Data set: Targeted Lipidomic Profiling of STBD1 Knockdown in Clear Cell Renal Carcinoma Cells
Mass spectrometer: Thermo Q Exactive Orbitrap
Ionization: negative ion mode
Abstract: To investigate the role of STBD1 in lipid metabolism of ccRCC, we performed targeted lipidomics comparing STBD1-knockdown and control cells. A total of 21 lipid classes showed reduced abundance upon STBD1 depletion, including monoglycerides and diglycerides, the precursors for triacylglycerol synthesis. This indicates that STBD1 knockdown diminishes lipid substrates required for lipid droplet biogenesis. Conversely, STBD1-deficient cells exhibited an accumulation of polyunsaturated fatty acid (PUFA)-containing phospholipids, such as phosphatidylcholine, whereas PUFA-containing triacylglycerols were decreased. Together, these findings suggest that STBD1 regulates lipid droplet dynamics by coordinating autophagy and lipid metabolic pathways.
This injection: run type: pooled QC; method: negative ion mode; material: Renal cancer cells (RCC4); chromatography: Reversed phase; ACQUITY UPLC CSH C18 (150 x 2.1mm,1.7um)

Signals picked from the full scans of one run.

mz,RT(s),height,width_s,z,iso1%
285.9087,336,3.3e4,9,-,-
501.8618,336,3.3e4,9,-,-
229.9202,336,3.3e4,11,-,-
604.8722,336,3.2e4,11,-,-
526.8761,336,3.1e4,11,-,-
495.8462,336,3.0e4,11,-,-
594.8376,336,3.0e4,9,-,-
239.1287,336,3.0e4,9,-,-
393.8938,336,2.9e4,9,-,-
300.9022,336,2.9e4,13,-,-
231.9174,336,2.9e4,14,-,-
712.8390,336,2.8e4,16,-,-
445.8317,336,2.7e4,9,-,-
238.8915,336,2.6e4,27,-,-
326.9037,336,2.6e4,11,-,-
377.2727,336,2.6e4,11,-,-
668.8416,336,2.5e4,13,-,-
207.9308,336,2.5e4,13,-,-
426.1931,336,2.4e4,9,-,-
255.1600,336,2.4e4,9,-,-
492.8985,336,2.3e4,11,-,-
386.1917,336,2.2e4,8,-,-
227.8939,336,2.2e4,13,-,-
454.8499,336,2.2e4,14,-,-
631.8216,336,2.1e4,14,-,-
356.9225,336,2.0e4,13,-,-
844.5703,336,2.0e4,19,-,-
288.9363,336,2.0e4,11,-,-
634.8900,336,2.0e4,16,-,-
489.2778,336,1.9e4,13,-,-
225.1493,336,1.9e4,14,-,-
568.8401,336,1.8e4,69,-,-
457.3178,336,1.8e4,24,-,-
297.9006,336,1.8e4,13,-,-
772.7999,336,1.7e4,17,-,-
312.8852,336,1.6e4,24,-,-
273.8817,336,1.6e4,14,-,-
328.9038,338,8.0e4,11,-,-
374.9066,338,8.0e4,14,-,-
532.8660,338,8.0e4,9,-,-
